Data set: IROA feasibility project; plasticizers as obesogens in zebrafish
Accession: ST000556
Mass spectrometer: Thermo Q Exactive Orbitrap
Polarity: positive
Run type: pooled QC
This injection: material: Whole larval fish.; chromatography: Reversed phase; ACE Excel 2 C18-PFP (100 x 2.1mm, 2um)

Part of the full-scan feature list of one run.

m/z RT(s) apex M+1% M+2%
135.079 3 5.6e6 - -
172.956 4 3.9e6 - -
434.230 4 1.1e7 30 5
144.982 4 3.9e6 5 48
74.097 4 1.7e6 - -
101.071 4 2.2e6 - -
110.020 4 2.3e8 - -
89.507 4 6.8e7 - -
111.020 4 3.4e7 - -
110.521 4 2.1e7 14 6
112.018 4 1.5e7 0 4
109.023 4 1.4e7 - -
89.008 4 6.8e6 - -
88.509 4 4.1e6 - -
90.507 4 4.0e6 - -
90.009 4 3.8e6 - -
113.017 4 1.9e6 5 -
111.519 4 1.6e6 - -
98.512 4 2.2e8 - -
182.984 4 5.2e7 6 9
141.959 4 3.6e7 2 3
98.014 4 2.5e7 - -
109.522 4 2.2e7 - -
90.526 4 1.8e7 - -
99.512 4 1.6e7 - -
113.963 4 1.5e7 1 3
97.515 4 1.4e7 - -
99.013 4 1.4e7 7 2
102.034 4 1.1e7 - -
77.999 4 8.9e6 - -
100.510 4 6.7e6 - -
154.990 4 6.5e6 4 2
181.988 4 5.4e6 - -
81.521 4 5.3e6 - -
140.961 4 4.5e6 - -
159.969 4 3.9e6 - -
167.012 4 3.2e6 5 -
180.990 4 3.2e6 - -
287.888 4 2.7e6 - -
112.967 4 2.3e6 - -
139.963 4 2.1e6 - -
91.505 4 2.0e6 - -
328.916 4 1.8e6 - -
186.981 4 1.7e6 4 16
148.474 4 1.5e6 - -
138.995 4 1.5e6 - -
158.961 5 2.3e6 - -
171.992 5 2.0e6 4 -
130.966 5 1.9e6 - -
88.023 36 4.8e6 - -
105.003 36 2.0e6 13 -
90.526 36 5.8e7 0 3
128.019 36 5.3e7 - -
110.009 36 4.6e7 11 13
82.537 36 3.5e7 - -
151.035 36 3.3e7 12 14
79.018 36 1.3e7 - -
99.531 36 1.2e7 1 3
130.017 36 8.2e6 3 2
81.521 36 6.7e6 - -
70.012 36 6.1e6 - -
83.536 36 5.3e6 - -
83.038 36 4.3e6 - -
91.027 36 3.7e6 - -
102.034 36 3.0e6 - -
146.029 36 3.0e6 13 17
94.045 36 2.4e6 - -
102.970 36 2.0e6 - -
86.993 36 1.8e6 2 -
73.532 36 1.8e6 - -
169.045 36 1.5e6 14 18
125.986 37 3.4e7 3 1
143.997 37 8.3e6 3 1
129.019 37 6.2e6 - -
84.960 37 6.2e6 1 -
167.012 37 3.9e6 6 -
156.014 37 2.2e6 - -
133.097 37 2.6e6 7 -
140.068 37 1.4e6 5 -
147.112 37 2.5e6 8 -
152.947 38 2.5e6 3 -
220.934 38 2.8e6 3 1
288.921 38 2.7e6 4 -
204.956 38 2.3e6 14 13
272.944 38 2.0e6 14 14
362.925 39 9.0e6 6 2
294.938 39 7.9e6 4 2
430.914 39 6.5e6 7 3
498.901 39 3.1e6 7 4
82.026 39 2.7e6 3 -
566.886 39 2.1e6 10 4
702.860 39 1.5e6 13 3
634.877 39 1.4e6 13 4
226.951 39 6.8e7 3 1
90.977 39 4.5e7 1 -
158.964 39 3.1e7 2 1
242.924 39 2.1e7 3 7
174.938 39 4.4e6 3 8
378.900 39 3.7e6 6 7
310.911 39 3.2e6 5 9
